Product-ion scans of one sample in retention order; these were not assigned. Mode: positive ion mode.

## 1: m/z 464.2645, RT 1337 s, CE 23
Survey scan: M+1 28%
mz:
106.0054 168.8609 81.9685 104.0734 59.9239 103.1255
rel. int.:
100.0 82.9 80.8 80.5 73.2 72.8

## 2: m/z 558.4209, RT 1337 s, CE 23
mz:
83.9985 105.8898 216.1652 404.0115 86.0179
rel. int.:
100.0 85.0 85.0 76.4 74.7

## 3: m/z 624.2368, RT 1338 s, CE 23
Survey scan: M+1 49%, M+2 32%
mz:
505.4222 367.8522 500.3772 274.2506 552.9720 221.0851 504.9352 470.3976 185.7812
rel. int.:
100.0 92.9 88.0 81.8 81.3 76.5 75.5 72.2 68.3

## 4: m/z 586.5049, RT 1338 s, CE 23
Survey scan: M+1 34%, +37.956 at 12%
mz:
431.2212 217.7982 133.0855 474.2945 206.2339 576.7355 430.7143
rel. int.:
100.0 99.0 92.3 90.7 89.0 81.9 78.2

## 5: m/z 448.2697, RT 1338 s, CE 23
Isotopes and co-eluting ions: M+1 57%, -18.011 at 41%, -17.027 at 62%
mz:
287.0960 401.3384 367.0985 241.1910 431.8541 372.3526 86.0839 103.1041
rel. int.:
100.0 95.8 93.0 87.1 85.9 83.5 82.5 82.4

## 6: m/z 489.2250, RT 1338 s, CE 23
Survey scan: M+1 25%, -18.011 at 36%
mz:
489.2250 108.3572 124.0635 52.7357 119.3729 176.6549 140.5611 73.8787 183.3680 179.4215
rel. int.:
100.0 2.6 2.5 2.5 2.4 2.4 2.4 2.2 2.2 2.1

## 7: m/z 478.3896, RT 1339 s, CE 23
mz:
445.1482 297.9390 202.0887 102.0117
rel. int.:
100.0 95.0 89.1 87.8

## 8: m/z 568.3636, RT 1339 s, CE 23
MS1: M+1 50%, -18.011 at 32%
mz:
279.8847 170.1037 267.0278 310.9144
rel. int.:
100.0 98.5 94.1 92.9

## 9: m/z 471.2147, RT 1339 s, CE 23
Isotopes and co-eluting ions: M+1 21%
mz:
471.2137 178.9881 146.9341 187.8891 205.0219 285.0808 233.1687 145.1055 224.8918 431.0843
rel. int.:
100.0 11.7 11.6 11.2 11.1 10.9 10.8 10.6 10.0 9.6

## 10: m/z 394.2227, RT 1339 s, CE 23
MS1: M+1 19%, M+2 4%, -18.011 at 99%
mz:
164.9212 276.9531 128.1539 247.8329 392.4063 89.9378 67.9944 69.0817
rel. int.:
100.0 98.6 85.7 85.3 84.8 81.9 77.7 72.9

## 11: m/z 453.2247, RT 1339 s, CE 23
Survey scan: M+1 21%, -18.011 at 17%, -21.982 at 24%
mz:
453.2232 196.1236 110.8702 198.0900 84.8800
rel. int.:
100.0 11.7 11.0 10.9 10.7

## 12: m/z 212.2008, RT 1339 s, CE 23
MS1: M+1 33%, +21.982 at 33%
mz:
212.2009 168.1805
rel. int.:
100.0 7.2

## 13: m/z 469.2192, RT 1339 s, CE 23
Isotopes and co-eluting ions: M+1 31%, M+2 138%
mz:
469.2190 393.2815 423.7804 54.9729 144.1188 153.0733 333.8202
rel. int.:
100.0 13.5 11.5 10.6 9.9 9.9 9.6

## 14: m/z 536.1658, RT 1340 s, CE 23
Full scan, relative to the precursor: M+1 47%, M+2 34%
mz:
299.0615 503.1070 415.0378 281.0515 149.0450 147.9949 148.8625 61.0036 358.1659 405.0312 178.9116 164.9209 202.2306
rel. int.:
100.0 58.2 56.0 34.5 32.0 31.5 30.3 29.9 29.5 29.2 29.0 28.5 25.8

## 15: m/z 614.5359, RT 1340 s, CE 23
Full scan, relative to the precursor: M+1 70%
mz:
357.0679 359.0638 107.9571 257.7565 358.0670 257.1667 328.8741
rel. int.:
100.0 92.3 83.3 75.0 71.8 70.9 68.1

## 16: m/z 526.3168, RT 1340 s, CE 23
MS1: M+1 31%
mz:
441.2236 256.0602 107.0045 393.2145 113.8822
rel. int.:
100.0 89.3 83.7 74.1 70.5

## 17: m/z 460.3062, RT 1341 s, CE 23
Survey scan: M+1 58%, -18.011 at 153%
mz:
88.1649 208.3356 76.5948 259.0464 129.8719 77.2841 58.3587 57.5973 160.1147
rel. int.:
100.0 97.2 93.6 92.1 91.5 85.9 85.6 85.5 83.2

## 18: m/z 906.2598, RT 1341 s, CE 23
mz:
355.0712 202.0889 429.0888 236.7690 549.5853 736.0404 131.8900 306.8529 359.0294
rel. int.:
100.0 83.7 76.8 55.5 54.2 52.7 51.8 50.1 48.3

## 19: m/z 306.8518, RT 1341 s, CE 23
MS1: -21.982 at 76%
mz:
164.9204 306.8516 271.7673 98.0818
rel. int.:
100.0 80.3 8.9 7.7

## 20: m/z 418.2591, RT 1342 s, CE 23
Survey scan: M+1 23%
mz:
317.1721 304.2142 268.7687 84.8797 60.8912
rel. int.:
100.0 98.4 92.1 91.0 87.5

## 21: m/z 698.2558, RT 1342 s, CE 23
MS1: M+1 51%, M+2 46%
mz:
295.1036 221.0842 369.1221 239.0946 359.8705 544.8602 121.8789 123.9651
rel. int.:
100.0 82.1 78.4 78.3 49.2 49.0 45.9 45.6

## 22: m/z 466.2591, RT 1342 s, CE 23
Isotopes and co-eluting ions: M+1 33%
mz:
202.0655 103.9754 230.8665 97.9231 64.0958 54.0525 182.0603 85.9369
rel. int.:
100.0 74.7 61.5 57.5 54.5 53.9 52.9 51.1

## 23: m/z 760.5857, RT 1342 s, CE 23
mz:
299.0619 184.0730 431.0862 300.0635 301.0602 361.0271 505.1064 429.0879 281.0519 417.0344 357.0680 167.0555 355.0716 506.1077 504.1075 430.0911 359.0292 760.5871 239.0962 360.0296 356.0710 149.0455 221.0846 503.1056 283.0506 164.9203 676.2352 369.1192
rel. int.:
100.0 90.0 64.3 56.5 54.0 50.7 47.7 41.8 39.5 38.4 34.6 34.2 30.2 27.3 26.3 26.1 23.2 21.2 21.1 20.4 19.1 17.9 17.9 17.8 15.4 15.2 14.7 14.4

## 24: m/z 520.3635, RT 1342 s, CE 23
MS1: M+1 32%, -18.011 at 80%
mz:
300.0657 61.9943 87.2136
rel. int.:
100.0 93.9 91.8

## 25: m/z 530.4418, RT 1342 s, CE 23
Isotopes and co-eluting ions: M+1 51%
mz:
499.0114 130.0729 434.3261 515.7194 468.8699 193.8214 180.8306
rel. int.:
100.0 97.2 87.5 86.8 85.5 83.0 81.7

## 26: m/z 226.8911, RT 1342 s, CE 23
mz:
158.9640 90.9766 226.8909 176.8216
rel. int.:
100.0 92.8 70.4 57.3

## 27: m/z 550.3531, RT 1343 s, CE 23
mz:
277.3381 121.1388 156.7992 80.0768 97.8908
rel. int.:
100.0 98.1 91.7 87.5 81.0

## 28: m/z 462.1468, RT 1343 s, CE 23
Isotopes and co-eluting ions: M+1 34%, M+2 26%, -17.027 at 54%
mz:
313.9308 428.7773 53.9286 447.9011 347.3792 78.0002
rel. int.:
100.0 98.0 93.1 83.5 82.8 73.5

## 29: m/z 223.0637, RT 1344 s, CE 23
mz:
223.0637 54.9997 130.1257 82.0172 79.0116
rel. int.:
100.0 17.5 17.2 15.2 14.5

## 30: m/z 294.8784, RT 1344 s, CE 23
mz:
164.9203 121.0817 93.9540 71.0076 89.0533 76.1036 64.0524 75.0769
rel. int.:
100.0 33.6 31.3 30.8 30.5 29.0 28.8 27.6

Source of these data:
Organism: Homo sapiens
MS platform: Thermo Orbitrap Exploris 240
Treatment: mock infection
Strain: HFF-hTERT fibroblasts
Time: 24 hours post infection
Material: cultured fibroblast cells
Run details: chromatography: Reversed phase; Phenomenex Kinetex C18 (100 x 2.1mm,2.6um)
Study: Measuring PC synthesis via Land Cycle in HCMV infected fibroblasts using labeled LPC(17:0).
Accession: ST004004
